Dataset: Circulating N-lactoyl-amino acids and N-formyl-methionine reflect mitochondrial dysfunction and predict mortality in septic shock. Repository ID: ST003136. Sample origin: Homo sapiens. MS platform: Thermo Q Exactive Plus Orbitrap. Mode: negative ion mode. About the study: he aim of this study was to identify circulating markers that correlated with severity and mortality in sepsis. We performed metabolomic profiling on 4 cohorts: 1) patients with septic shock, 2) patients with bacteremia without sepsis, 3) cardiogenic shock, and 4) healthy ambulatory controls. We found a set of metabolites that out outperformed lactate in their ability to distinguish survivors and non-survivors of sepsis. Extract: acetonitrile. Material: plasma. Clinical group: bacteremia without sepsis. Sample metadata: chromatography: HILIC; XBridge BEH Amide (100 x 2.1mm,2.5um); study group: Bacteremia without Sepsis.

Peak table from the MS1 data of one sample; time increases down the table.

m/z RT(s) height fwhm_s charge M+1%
219.078 97 6.5e4 9 - -
134.061 97 5.6e4 8 - -
197.049 97 5.6e4 9 - -
341.270 97 5.1e4 12 - -
355.286 97 4.5e4 9 - -
169.087 97 4.0e4 37 - -
153.092 97 3.4e4 12 - -
761.582 98 4.9e5 8 1 51
202.051 98 4.4e5 5 - -
759.566 98 3.5e5 7 1 47
129.105 98 2.9e5 4 - -
129.006 98 1.6e5 4 - -
151.052 98 1.5e5 8 - -
733.551 98 1.3e5 7 - -
787.598 98 1.2e5 8 - -
138.056 98 9.7e4 8 - -
747.566 98 6.2e4 5 - -
818.556 98 5.2e4 5 - -
498.290 99 6.2e5 6 1 34
85.030 99 2.4e5 15 - -
189.056 99 2.0e5 6 - -
263.129 99 1.2e5 5 - -
886.617 99 8.5e4 5 - -
158.871 99 8.4e4 25 - -
160.868 99 6.1e4 24 - -
125.036 99 5.7e4 21 - -
792.576 99 5.4e4 11 - -
197.082 99 5.3e4 11 - -
134.897 99 3.7e4 15 - -
171.066 99 3.5e4 12 - -
829.606 99 2.9e4 9 - -
177.041 100 4.7e5 11 - -
211.059 100 4.0e5 14 1 11
159.103 100 3.1e5 6 - -
281.101 100 1.7e5 5 - -
439.374 100 1.5e5 6 - -
247.083 100 1.4e5 9 - -
389.270 100 1.1e5 35 - -
819.554 100 6.9e4 8 - -
329.234 100 6.3e4 30 - -
128.072 100 5.6e4 17 - -
85.066 100 5.1e4 12 - -
802.583 100 4.9e4 8 - -
127.015 100 4.9e4 17 - -
178.051 100 4.6e4 15 - -
163.026 100 3.7e4 19 - -
137.036 100 3.6e4 9 - -
141.092 101 4.9e5 14 1 8
538.352 101 3.8e5 5 1 29
181.087 101 1.6e5 17 - -
297.125 101 1.3e5 6 - -
113.036 101 1.3e5 13 - -
209.082 101 9.3e4 14 - -
608.394 101 8.6e4 5 - -
521.336 101 7.8e4 4 - -
223.798 101 4.9e4 5 - -
449.291 101 3.6e4 21 - -
221.801 101 3.4e4 13 - -
815.629 101 2.7e4 11 - -
585.331 103 6.0e5 5 1 30
626.347 103 5.4e5 5 1 31
136.892 103 4.0e5 17 - -
584.357 103 2.8e5 5 - -
585.354 103 2.5e5 5 - -
92.035 103 2.3e5 19 - -
90.019 103 2.2e5 7 - -
652.421 103 2.1e5 5 1 32
481.281 103 1.8e5 5 - -
628.363 103 1.8e5 5 - -
508.341 103 1.7e5 5 1 21
397.223 103 1.6e5 4 - -
135.895 103 1.5e5 17 - -
464.315 103 1.4e5 5 - -
129.073 103 1.4e5 14 - -
161.914 103 1.3e5 11 - -
587.347 103 1.2e5 6 - -
253.135 103 8.9e4 7 - -
487.328 103 8.6e4 5 - -
605.326 103 8.6e4 4 - -
672.389 103 6.5e4 7 - -
642.222 103 4.5e4 6 - -
120.038 103 3.5e4 32 - -
219.987 103 3.5e4 7 - -
220.887 103 2.5e4 34 - -
568.362 104 5.9e5 5 1 31
125.900 104 2.0e5 14 - -
583.339 104 1.4e5 5 - -
650.405 104 1.3e5 5 - -
600.331 104 1.3e5 5 - -
506.324 104 1.2e5 6 - -
436.284 104 1.0e5 5 - -
566.347 104 9.1e4 7 1 31
568.396 104 8.1e4 4 - -
435.252 104 5.5e4 7 - -
512.250 104 4.5e4 5 - -
78.959 104 3.5e4 12 - -
425.124 104 3.3e4 11 - -
463.306 104 2.8e4 11 - -
449.255 105 2.0e5 5 1 26
526.295 105 1.8e5 7 1 37
